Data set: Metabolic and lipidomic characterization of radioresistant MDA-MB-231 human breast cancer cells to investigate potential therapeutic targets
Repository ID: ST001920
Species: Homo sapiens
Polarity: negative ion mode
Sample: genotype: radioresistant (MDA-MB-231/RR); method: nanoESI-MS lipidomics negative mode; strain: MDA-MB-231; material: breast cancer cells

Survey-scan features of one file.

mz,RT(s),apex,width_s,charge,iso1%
747.7,101,4.2e3,6,-,-
1085.0,101,3.5e3,2,-,-
782.3,101,3.4e3,3,-,-
636.9,101,3.3e3,3,-,-
660.2,101,3.2e3,2,-,-
642.4,101,3.1e3,6,-,-
809.8,101,7.3e3,4,1,65
632.8,101,6.2e3,2,-,-
632.2,101,5.7e3,6,-,-
834.5,101,5.2e3,6,-,-
886.6,101,4.6e3,5,-,-
1039.6,101,4.5e3,5,-,-
1087.9,101,4.3e3,2,-,-
579.3,101,4.1e3,8,-,-
1062.6,101,4.1e3,2,-,-
1086.4,101,3.9e3,2,1,107
575.8,101,3.7e3,4,-,-
591.4,101,3.5e3,8,-,-
533.3,101,3.4e3,6,-,-
830.2,101,3.4e3,4,-,-
618.1,101,3.3e3,2,-,-
1036.7,101,3.0e3,4,-,-
1113.2,101,3.0e3,4,1,69
658.0,101,3.0e3,8,-,-
1042.0,101,3.0e3,7,-,-
601.9,101,3.0e3,3,-,-
568.2,101,7.9e3,2,1,38
536.0,101,7.5e3,2,-,-
596.3,101,7.3e3,8,-,-
631.0,101,6.6e3,8,-,-
577.7,101,6.0e3,1,-,-
633.1,101,5.9e3,5,-,-
630.3,101,5.7e3,1,-,-
580.4,101,5.7e3,6,-,-
832.9,101,5.6e3,2,-,-
595.6,101,5.2e3,2,-,-
511.4,101,5.0e3,2,-,-
1088.4,101,4.7e3,3,-,-
1087.3,101,3.9e3,5,-,-
1041.4,101,3.8e3,3,1,81
641.3,101,3.4e3,6,-,-
1034.5,101,3.3e3,2,-,-
1085.5,101,3.3e3,4,-,-
656.2,101,3.2e3,5,-,-
1060.7,101,3.0e3,1,-,-
830.7,101,3.0e3,5,-,-
592.3,101,6.6e3,2,-,-
762.2,101,5.8e3,2,1,52
580.9,101,4.8e3,5,-,-
617.1,101,4.8e3,6,-,-
783.2,101,4.8e3,3,-,-
634.2,101,4.8e3,4,-,-
718.7,101,4.7e3,3,-,-
790.4,101,4.6e3,3,-,-
836.6,101,3.8e3,7,-,-
626.3,101,3.6e3,3,1,65
1084.1,101,3.6e3,2,-,-
1036.0,101,3.5e3,9,1,99
1089.9,101,3.4e3,2,1,109
636.3,101,3.2e3,6,-,-
1086.8,101,3.0e3,4,-,-
1112.4,101,2.9e3,4,1,73
1066.9,101,6.5e3,3,-,-
762.0,101,5.1e3,5,-,-
567.6,101,4.5e3,2,-,-
748.6,101,4.0e3,2,-,-
836.9,101,3.1e3,3,-,-
811.6,101,3.0e3,4,-,-
538.1,101,8.0e3,7,-,-
594.9,101,7.4e3,4,-,-
559.7,101,5.2e3,1,-,-
592.7,101,3.6e3,2,-,-
539.2,101,7.3e3,3,-,-
631.3,101,4.4e3,3,-,-
630.7,101,4.2e3,6,-,-
1066.6,101,5.0e3,2,-,-
508.8,102,5.6e3,2,-,-
552.3,102,3.7e3,7,-,-
1085.4,102,2.9e3,1,-,-
614.3,102,5.8e3,8,-,-
831.0,102,3.9e3,4,-,-
635.2,102,3.8e3,2,-,-
612.8,102,6.8e3,4,-,-
587.9,102,6.8e3,5,-,-
810.2,102,5.5e3,7,-,-
810.7,102,5.1e3,6,-,-
810.3,102,5.1e3,3,-,-
757.6,102,4.6e3,1,-,-
614.5,102,4.0e3,1,-,-
556.3,102,3.8e3,3,-,-
597.6,102,3.7e3,6,-,-
593.4,102,3.6e3,2,-,-
549.4,102,3.2e3,2,-,-
507.2,102,3.2e3,5,-,-
762.3,102,4.2e3,3,-,-
1037.7,102,3.0e3,2,-,-
561.8,102,7.8e3,3,-,-
616.6,102,4.0e3,2,-,-
625.9,102,3.2e3,2,-,-
588.1,102,6.5e3,1,-,-
538.5,102,6.2e3,6,-,-
511.2,102,6.1e3,7,-,-
551.0,102,4.8e3,2,-,-
833.1,102,3.9e3,2,-,-
667.2,102,3.9e3,4,-,-
578.9,102,3.4e3,5,-,-
599.9,102,3.3e3,2,-,-
559.3,103,8.1e3,3,-,-
590.2,103,5.9e3,5,-,-
613.0,103,5.5e3,4,-,-
809.6,103,4.8e3,3,-,-
783.3,103,3.8e3,1,-,-
790.4,103,3.8e3,6,-,-
637.0,103,3.2e3,3,-,-
550.5,103,3.0e3,1,-,-
536.3,103,6.2e3,2,-,-
568.3,103,5.9e3,3,1,50
560.1,103,5.9e3,3,-,-
509.3,103,5.5e3,2,-,-
576.1,103,4.8e3,2,-,-
589.6,103,3.2e3,3,-,-
1062.2,103,3.0e3,3,-,-
539.5,103,5.5e3,3,-,-
757.7,103,5.5e3,2,-,-
589.3,103,3.6e3,1,-,-
836.4,103,3.0e3,5,-,-
579.8,103,2.9e3,4,-,-
599.2,104,2.9e3,2,-,-
567.6,104,4.1e3,2,-,-
616.3,104,5.5e3,3,-,-
666.3,104,4.9e3,3,-,-
1064.6,104,3.6e3,4,-,-
630.4,104,3.4e3,3,-,-
510.1,104,3.3e3,5,-,-
549.8,104,3.0e3,3,-,-
1068.4,104,3.8e3,1,-,-
558.6,104,7.9e3,2,-,-
785.0,104,7.9e3,2,-,-
607.8,104,7.0e3,2,-,-
789.3,104,6.8e3,3,-,-
560.4,104,5.7e3,4,-,-
633.0,104,5.6e3,2,-,-
612.8,104,5.0e3,2,-,-
558.4,104,5.0e3,3,-,-
580.1,104,4.5e3,3,-,-
581.8,104,4.3e3,2,-,-
834.4,104,4.2e3,2,-,-
885.7,104,4.1e3,1,1,89
598.4,104,4.0e3,5,-,-
597.0,104,3.9e3,1,-,-
550.3,104,3.5e3,1,-,-
510.8,104,3.2e3,1,-,-
549.4,104,3.2e3,3,-,-
618.2,104,3.1e3,1,-,-
835.8,104,3.1e3,3,-,-
635.0,104,3.0e3,4,-,-
613.3,104,6.0e3,3,-,-
1063.9,104,3.6e3,2,-,-
667.2,104,3.6e3,6,1,53
601.2,104,3.0e3,6,-,-
614.9,104,4.0e3,3,-,-
556.4,105,4.0e3,3,-,-
607.5,105,3.7e3,1,-,-
747.7,105,3.3e3,1,-,-
615.7,105,4.9e3,1,-,-
538.6,105,3.5e3,1,-,-
885.5,105,5.7e3,4,-,-
582.1,105,5.6e3,2,-,-
589.9,105,4.6e3,2,-,-
642.3,105,3.1e3,2,-,-
640.0,105,3.1e3,3,-,-
608.5,105,8.0e3,3,-,-
557.1,105,6.8e3,2,-,-
568.3,105,6.1e3,3,-,-
536.4,105,5.8e3,2,-,-
833.2,105,4.1e3,3,-,-
833.8,105,3.8e3,3,-,-
634.1,105,3.7e3,2,-,-
809.9,105,3.5e3,2,-,-
598.1,105,3.1e3,2,-,-
808.4,105,7.8e3,2,-,-
806.3,105,5.4e3,2,-,-
1066.5,105,5.1e3,3,1,76
534.5,105,5.0e3,2,-,-
550.4,105,4.0e3,2,-,-
577.8,105,3.8e3,3,-,-
618.4,105,3.0e3,1,-,-
887.7,106,3.4e3,1,-,-
718.7,106,3.1e3,5,1,71
606.8,106,7.7e3,3,-,-
607.2,106,7.5e3,5,-,-
757.9,106,7.1e3,2,1,65
565.8,106,7.0e3,1,-,-
831.7,106,5.9e3,1,-,-
631.1,106,5.2e3,2,-,-
596.4,106,4.9e3,2,-,-
790.2,106,4.3e3,2,1,41
818.5,106,3.7e3,2,1,53
540.3,106,3.6e3,4,1,48
577.4,106,3.6e3,1,-,-
